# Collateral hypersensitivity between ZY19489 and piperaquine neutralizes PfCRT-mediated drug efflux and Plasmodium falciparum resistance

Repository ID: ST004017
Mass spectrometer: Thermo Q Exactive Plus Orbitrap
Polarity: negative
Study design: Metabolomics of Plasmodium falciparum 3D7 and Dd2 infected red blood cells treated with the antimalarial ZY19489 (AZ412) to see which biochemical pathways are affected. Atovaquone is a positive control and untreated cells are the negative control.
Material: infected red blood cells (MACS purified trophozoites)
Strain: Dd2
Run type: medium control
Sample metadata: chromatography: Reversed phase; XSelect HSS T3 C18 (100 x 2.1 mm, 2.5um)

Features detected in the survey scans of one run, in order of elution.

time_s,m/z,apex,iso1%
1215,477.353,2.4e5,25
1215,515.332,2.0e5,-
1215,252.197,1.7e5,-
1215,429.334,1.5e5,-
1215,703.604,1.4e5,44
1215,257.176,7.6e4,-
1215,405.234,6.8e4,-
1215,337.287,2.5e5,-
1215,451.318,2.4e5,29
1215,393.295,1.2e5,-
1215,514.336,9.8e4,-
1215,405.290,9.1e4,-
1215,473.396,6.9e4,-
1215,269.212,6.8e4,-
1215,692.523,6.8e4,-
1216,654.544,2.5e5,45
1216,373.263,2.0e5,-
1216,315.229,1.5e5,-
1216,264.164,1.2e5,-
1216,298.158,8.5e4,-
1216,375.250,7.1e4,-
1216,526.459,7.1e4,-
1216,436.318,6.7e4,-
1216,449.303,6.6e5,25
1216,425.258,2.1e5,35
1216,351.206,1.2e5,-
1216,565.423,1.0e5,-
1216,427.274,9.6e4,-
1216,471.264,8.9e4,-
1216,304.169,8.0e4,-
1216,313.079,8.0e4,-
1216,362.230,6.5e4,-
1217,439.355,2.5e5,24
1217,288.218,2.2e5,-
1217,376.250,1.8e5,-
1217,509.360,1.5e5,-
1217,282.199,7.9e4,-
1217,393.349,7.4e4,-
1217,353.318,6.6e4,-
1217,445.284,6.6e4,-
1217,432.301,6.5e4,-
1217,345.203,6.5e4,-
1218,279.208,6.6e5,16
1218,465.370,3.2e5,28
1218,429.326,2.1e5,29
1218,296.223,2.0e5,-
1218,467.313,1.8e5,28
1218,470.397,1.8e5,-
1218,365.318,1.6e5,-
1218,431.292,1.3e5,-
1218,447.287,1.1e5,-
1218,344.200,9.9e4,-
1218,389.282,8.4e4,-
1218,454.355,8.4e4,-
1218,495.308,7.6e4,-
1218,331.232,6.9e4,-
1218,442.255,6.7e4,-
1218,275.058,6.5e4,-
1218,372.287,2.8e5,-
1218,295.239,1.4e5,-
1218,331.216,7.8e4,-
1218,349.222,6.7e4,-
1219,358.260,6.6e5,19
1219,388.227,1.4e5,-
1219,334.216,1.1e5,-
1219,351.302,1.0e5,-
1219,406.279,7.6e4,-
1219,350.307,6.8e4,-
1220,401.258,5.6e5,-
1220,361.271,4.6e5,20
1220,479.386,3.0e5,30
1220,644.961,2.9e5,-
1220,365.281,2.7e5,22
1220,258.198,2.1e5,-
1220,403.255,1.7e5,-
1220,432.276,1.4e5,-
1220,320.307,1.2e5,-
1220,408.324,8.5e4,-
1220,397.237,8.4e4,-
1220,358.239,8.3e4,-
1220,441.271,7.5e4,-
1220,455.277,6.5e4,-
1221,310.239,4.3e5,21
1221,368.200,3.9e5,25
1221,447.336,1.6e5,-
1221,443.269,1.5e5,-
1221,398.234,1.2e5,-
1221,616.545,8.8e4,-
1221,285.207,8.6e4,-
1221,440.277,7.5e4,-
1221,313.239,7.3e4,-
1221,416.264,6.8e4,-
1221,337.227,6.5e4,-
1222,464.302,3.6e5,23
1222,291.161,1.7e5,-
1222,263.166,1.6e5,-
1222,571.166,1.4e5,-
1222,361.250,1.3e5,-
1222,380.329,7.7e4,-
1222,373.250,7.6e4,-
